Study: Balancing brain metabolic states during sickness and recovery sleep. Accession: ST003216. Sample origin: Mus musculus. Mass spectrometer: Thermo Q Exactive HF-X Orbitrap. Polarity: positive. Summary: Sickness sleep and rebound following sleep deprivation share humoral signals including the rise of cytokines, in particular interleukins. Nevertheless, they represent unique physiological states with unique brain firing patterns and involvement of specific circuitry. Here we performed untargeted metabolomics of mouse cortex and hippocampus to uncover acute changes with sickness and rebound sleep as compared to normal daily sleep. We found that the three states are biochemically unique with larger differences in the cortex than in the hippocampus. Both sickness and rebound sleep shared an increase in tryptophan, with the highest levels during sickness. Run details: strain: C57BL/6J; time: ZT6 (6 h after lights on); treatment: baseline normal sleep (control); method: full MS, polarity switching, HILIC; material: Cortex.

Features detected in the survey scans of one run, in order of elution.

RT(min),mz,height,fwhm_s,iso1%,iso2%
1.55,153.0910,1.7e6,19,-,-
1.55,284.2712,1.6e6,10,-,-
1.55,415.2340,1.4e6,14,-,-
1.55,432.1642,1.2e6,20,-,-
1.55,265.1959,9.6e5,9,-,-
1.55,141.8937,9.5e5,18,-,-
1.55,141.0910,8.9e5,27,-,-
1.55,72.0439,6.8e5,7,-,-
1.55,393.2510,6.7e5,12,-,-
1.57,226.1800,4.0e6,18,15,-
1.57,297.2899,3.3e6,20,-,-
1.57,441.2077,2.7e6,17,39,-
1.57,244.1906,2.6e6,10,-,-
1.57,228.2321,2.5e6,13,-,-
1.57,453.2589,2.5e6,13,-,-
1.57,520.2749,1.7e6,9,-,-
1.57,458.2342,1.7e6,17,-,-
1.57,432.2544,1.6e6,14,-,-
1.57,798.5312,1.4e6,12,-,-
1.57,125.0961,1.4e6,14,-,-
1.57,280.2637,1.2e6,11,-,-
1.57,276.2322,1.1e6,17,-,-
1.57,133.1011,1.1e6,21,-,-
1.57,242.2114,1.1e6,14,-,-
1.57,226.2165,1.0e6,13,-,-
1.57,145.1012,9.5e5,18,-,-
1.57,553.5657,8.5e5,10,-,-
1.57,781.5565,7.7e5,12,-,-
1.57,256.2961,7.1e5,18,-,-
1.57,416.1455,6.2e5,14,-,-
1.59,268.1905,4.2e6,16,-,-
1.59,105.0699,3.5e6,19,-,-
1.59,784.5809,3.3e6,12,-,-
1.59,250.1801,2.5e6,18,-,-
1.59,296.2582,2.5e6,22,-,-
1.59,485.3579,2.4e6,11,48,-
1.59,119.0834,2.2e6,11,-,-
1.59,565.5661,2.0e6,17,-,-
1.59,98.9841,1.7e6,25,-,-
1.59,511.5194,1.5e6,10,-,-
1.59,260.1856,1.5e6,11,-,-
1.59,265.2524,1.4e6,17,-,-
1.59,284.3150,1.4e6,20,-,-
1.59,518.2746,1.3e6,11,-,-
1.59,155.1066,1.1e6,27,-,-
1.59,104.0531,1.1e6,18,-,-
1.59,404.2064,1.0e6,19,-,-
1.59,214.2164,9.3e5,11,-,-
1.59,332.2792,9.2e5,12,-,-
1.59,314.2685,6.9e5,14,-,-
1.61,729.5899,5.5e6,18,43,-
1.61,188.1645,3.1e6,9,-,-
1.61,732.6091,2.7e6,10,-,-
1.61,230.2113,2.7e6,12,-,-
1.61,254.2476,1.9e6,11,-,-
1.61,387.1799,1.7e6,13,-,-
1.61,263.1275,1.6e6,17,-,-
1.61,274.0836,1.4e6,7,-,-
1.61,257.0573,1.3e6,11,-,-
1.61,703.5742,1.2e6,16,-,-
1.61,111.0804,1.1e6,21,-,-
1.61,622.4079,1.0e6,13,-,-
1.61,503.2957,9.9e5,12,-,-
1.61,121.1012,9.8e5,16,-,-
1.61,530.3239,9.2e5,9,-,-
1.61,608.3913,9.0e5,13,-,-
1.61,306.2063,8.9e5,10,-,-
1.61,620.3915,8.7e5,8,-,-
1.61,99.0441,8.7e5,14,-,-
1.61,636.3868,8.5e5,11,-,-
1.61,581.3640,7.4e5,11,-,-
1.61,121.0648,6.8e5,16,-,-
1.61,127.0753,6.5e5,28,-,-
1.61,238.9482,6.0e5,22,-,-
1.63,464.3134,3.1e6,16,28,-
1.63,214.1800,1.9e6,10,-,-
1.63,229.1434,1.7e6,18,-,-
1.63,109.0648,1.2e6,22,-,-
1.63,361.2734,1.1e6,14,-,-
1.63,242.2476,9.7e5,22,-,-
1.63,292.1752,9.5e5,10,-,-
1.63,555.3636,9.4e5,12,-,-
1.63,271.1778,7.9e5,14,-,-
1.65,200.2008,3.0e6,13,-,-
1.65,360.2376,1.4e6,12,-,-
1.65,302.3243,8.4e5,28,-,-
1.65,159.0804,8.0e5,17,-,-
1.65,290.1592,7.8e5,12,-,-
1.65,231.1702,7.3e5,6,-,-
1.65,278.1598,6.9e5,15,-,-
1.65,165.0910,6.3e5,17,-,-
1.65,249.1486,5.5e5,13,-,-
1.65,453.3246,5.2e5,8,-,-
1.67,278.1855,3.6e6,15,29,-
1.67,502.2922,2.3e6,12,-,-
1.67,580.3605,2.2e6,13,-,-
1.67,133.0647,2.1e6,9,-,-
1.67,200.1645,1.6e6,8,-,-
1.67,198.1852,1.5e6,21,-,-
1.67,594.3761,1.2e6,7,-,-
